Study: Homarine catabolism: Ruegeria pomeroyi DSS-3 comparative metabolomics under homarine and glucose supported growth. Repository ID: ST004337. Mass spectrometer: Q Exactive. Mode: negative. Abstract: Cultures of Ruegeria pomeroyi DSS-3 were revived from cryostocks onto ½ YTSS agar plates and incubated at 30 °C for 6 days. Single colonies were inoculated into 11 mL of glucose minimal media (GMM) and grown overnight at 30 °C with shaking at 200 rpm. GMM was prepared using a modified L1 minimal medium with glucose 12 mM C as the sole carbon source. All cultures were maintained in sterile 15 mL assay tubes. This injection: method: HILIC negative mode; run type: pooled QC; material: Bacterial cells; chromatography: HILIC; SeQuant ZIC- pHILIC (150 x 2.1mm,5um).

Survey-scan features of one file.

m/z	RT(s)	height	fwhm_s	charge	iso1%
189.016	527	7.8e4	11	-	-
306.931	527	4.6e4	5	-	-
191.013	527	4.2e4	10	-	-
211.931	528	2.4e5	40	-	-
61.016	528	1.2e5	7	-	-
61.036	528	6.7e4	14	-	-
124.121	528	6.6e4	20	-	-
187.097	529	1.4e5	10	-	-
188.092	529	1.3e5	25	-	-
61.017	529	1.1e5	8	-	-
329.153	529	6.0e4	25	-	-
227.023	529	4.9e4	20	-	-
137.986	529	4.7e4	24	-	-
150.066	531	3.3e5	4	-	-
92.024	531	3.3e5	7	-	-
172.062	531	3.1e5	5	-	-
173.082	531	3.0e5	4	-	-
200.094	531	3.0e5	7	-	-
189.077	531	3.0e5	4	-	-
162.066	531	2.8e5	4	-	-
179.057	531	2.8e5	7	-	-
177.077	531	2.7e5	5	-	-
146.071	531	2.3e5	5	-	-
198.078	531	2.3e5	4	-	-
149.046	531	2.3e5	4	-	-
144.056	531	2.2e5	4	-	-
202.073	531	2.2e5	7	-	-
66.009	531	2.1e5	4	-	-
90.009	531	2.1e5	5	-	-
133.040	531	2.0e5	4	-	-
160.051	531	2.0e5	5	-	-
190.073	531	1.9e5	6	-	-
160.062	531	1.9e5	3	-	-
124.051	531	1.8e5	7	-	-
225.089	531	1.7e5	5	-	-
161.046	531	1.7e5	4	-	-
187.062	531	1.6e5	4	-	-
121.040	531	1.6e5	5	-	-
216.088	531	1.5e5	4	-	-
185.083	531	1.5e5	4	-	-
184.062	531	1.5e5	7	-	-
108.056	531	1.5e5	5	-	-
161.082	531	1.5e5	3	-	-
138.066	531	1.4e5	6	-	-
93.008	531	1.4e5	4	-	-
162.078	531	1.4e5	6	-	-
108.019	531	1.3e5	4	-	-
191.093	531	1.3e5	4	-	-
146.035	531	1.2e5	8	-	-
135.055	531	1.2e5	4	-	-
173.046	531	1.2e5	5	-	-
116.024	531	1.2e5	5	-	-
183.067	531	1.1e5	7	-	-
125.035	531	1.0e5	7	-	-
164.046	531	1.0e5	5	-	-
96.055	531	1.0e5	5	-	-
191.057	531	1.0e5	6	-	-
165.077	531	9.5e4	6	-	-
152.046	531	9.5e4	4	-	-
242.103	531	8.9e4	24	-	-
111.055	531	8.7e4	8	-	-
139.050	531	8.6e4	9	-	-
204.089	531	8.5e4	4	-	-
203.093	531	8.1e4	8	-	-
137.035	531	7.7e4	6	-	-
140.046	531	7.5e4	7	-	-
123.019	531	6.4e4	20	-	-
67.029	531	6.4e4	6	-	-
123.066	531	5.9e4	4	-	-
119.060	531	5.9e4	10	-	-
84.019	531	5.9e4	7	-	-
146.046	531	4.6e4	7	-	-
172.028	531	4.4e4	17	-	-
94.029	531	3.8e4	14	-	-
69.008	532	6.0e4	19	-	-
116.034	532	5.5e4	14	-	-
150.030	532	5.1e4	10	-	-
150.886	532	4.8e4	58	-	-
304.016	532	4.2e4	43	-	-
76.987	532	3.5e4	7	-	-
128.998	533	2.0e5	47	-	-
235.953	533	4.2e4	37	-	-
146.866	534	3.9e4	48	-	-
128.891	534	3.5e4	7	-	-
333.916	535	5.3e4	38	-	-
137.986	536	3.5e4	11	-	-
61.017	537	1.5e5	5	-	-
136.862	537	8.5e4	34	-	-
89.013	537	4.1e4	8	-	-
311.169	537	3.7e4	7	-	-
61.017	539	1.3e5	9	-	-
406.902	541	4.1e4	29	-	-
156.042	541	3.3e4	9	-	-
214.080	542	7.0e4	42	-	-
135.894	543	5.1e4	35	-	-
332.916	545	3.3e5	37	-	-
331.919	545	1.9e5	35	-	-
88.003	548	2.0e5	39	-	-
112.984	549	2.6e5	46	-	-
276.932	549	8.1e4	37	-	-
259.921	549	5.1e4	32	-	-
107.036	550	2.5e5	6	-	-
87.971	551	8.0e4	17	-	-
178.054	551	3.8e4	31	-	-
248.054	552	1.6e5	55	-	-
196.064	552	9.7e4	46	-	-
193.978	552	5.2e4	22	-	-
144.969	552	4.0e4	13	-	-
74.939	553	7.7e4	31	-	-
172.028	553	4.2e4	6	-	-
180.066	553	3.3e4	11	-	-
258.921	553	2.7e5	37	-	-
89.968	553	5.4e4	21	-	-
84.019	553	3.6e4	8	-	-
69.008	553	3.4e4	12	-	-
61.017	554	1.2e5	16	-	-
140.975	554	9.7e4	23	-	-
390.886	554	4.6e4	19	-	-
142.972	555	1.0e5	23	-	-
195.976	555	6.5e4	23	-	-
198.954	555	5.8e4	17	-	-
289.104	557	6.9e4	9	-	-
257.925	557	6.7e4	36	-	-
154.017	557	5.2e4	14	-	-
329.923	558	2.0e5	38	-	-
311.912	558	1.3e5	38	-	-
289.908	558	7.3e4	23	-	-
112.984	559	2.7e5	26	-	-
88.003	559	2.5e5	47	-	-
197.051	559	8.4e4	9	-	-
68.994	559	5.8e4	39	-	-
161.081	559	4.4e4	10	-	-
197.973	559	3.9e4	15	-	-
336.898	560	1.7e5	21	-	-
225.026	560	1.1e5	21	-	-
61.017	560	7.7e4	11	-	-
61.036	560	6.4e4	4	-	-
252.941	560	3.6e4	27	-	-
132.867	561	2.8e5	71	-	-
128.034	561	2.2e5	38	-	-
134.864	561	1.6e5	71	-	-
115.087	561	5.8e4	9	-	-
227.023	561	4.5e4	20	-	-
131.956	561	3.5e4	20	-	-
195.054	562	2.6e5	9	-	-
130.995	562	1.5e5	46	-	-
108.901	562	9.7e4	45	-	-
277.086	562	8.5e4	12	-	-
160.074	562	4.8e4	9	-	-
223.029	563	1.2e5	20	-	-
217.036	563	8.0e4	9	-	-
203.103	563	5.5e4	9	-	-
335.902	563	4.6e4	56	-	-
114.055	563	3.6e4	5	-	-
132.953	564	2.8e5	17	-	-
282.084	564	4.1e4	14	-	-
121.099	564	4.0e4	8	-	-
110.898	564	6.7e4	40	-	-
152.046	564	5.8e4	18	-	-
146.035	564	4.9e4	19	-	-
144.869	564	4.3e4	51	-	-
164.046	564	4.3e4	6	-	-
337.898	564	4.2e4	42	-	-
162.078	564	4.0e4	16	-	-
135.067	564	4.0e4	10	-	-
184.062	564	3.3e4	6	-	-
159.067	565	1.3e5	7	-	-
124.050	565	1.1e5	7	-	-
117.018	565	1.1e5	46	-	-
93.008	565	9.4e4	6	-	-
108.019	565	7.4e4	7	-	-
84.019	565	4.8e4	10	-	-
182.031	565	4.6e4	7	-	-
119.024	565	3.9e4	8	-	-
120.019	565	3.5e4	18	-	-
328.168	566	1.1e5	20	-	-
329.153	566	5.4e4	16	-	-
164.034	566	4.8e4	11	-	-
318.061	566	3.4e4	10	-	-
136.891	567	1.1e5	19	-	-
152.883	567	5.3e4	18	-	-
89.013	567	4.7e4	13	-	-
319.056	567	4.6e4	10	-	-
212.928	568	1.6e5	22	-	-
242.103	568	8.5e4	18	-	-
330.166	568	4.9e4	11	-	-
168.017	568	3.9e4	5	-	-
228.995	568	3.6e4	6	-	-
172.830	570	8.1e4	10	-	-
168.835	570	7.1e4	13	-	-
112.014	570	6.7e4	19	-	-
84.989	570	3.8e4	41	-	-
169.833	571	3.2e5	71	-	-
171.831	571	1.7e5	21	-	-
95.984	571	3.3e4	9	-	-
170.832	572	1.3e5	12	-	-
364.889	573	2.2e5	6	-	-
366.886	573	1.0e5	11	-	-
268.901	574	7.2e4	13	-	-
115.039	574	5.6e4	32	-	-
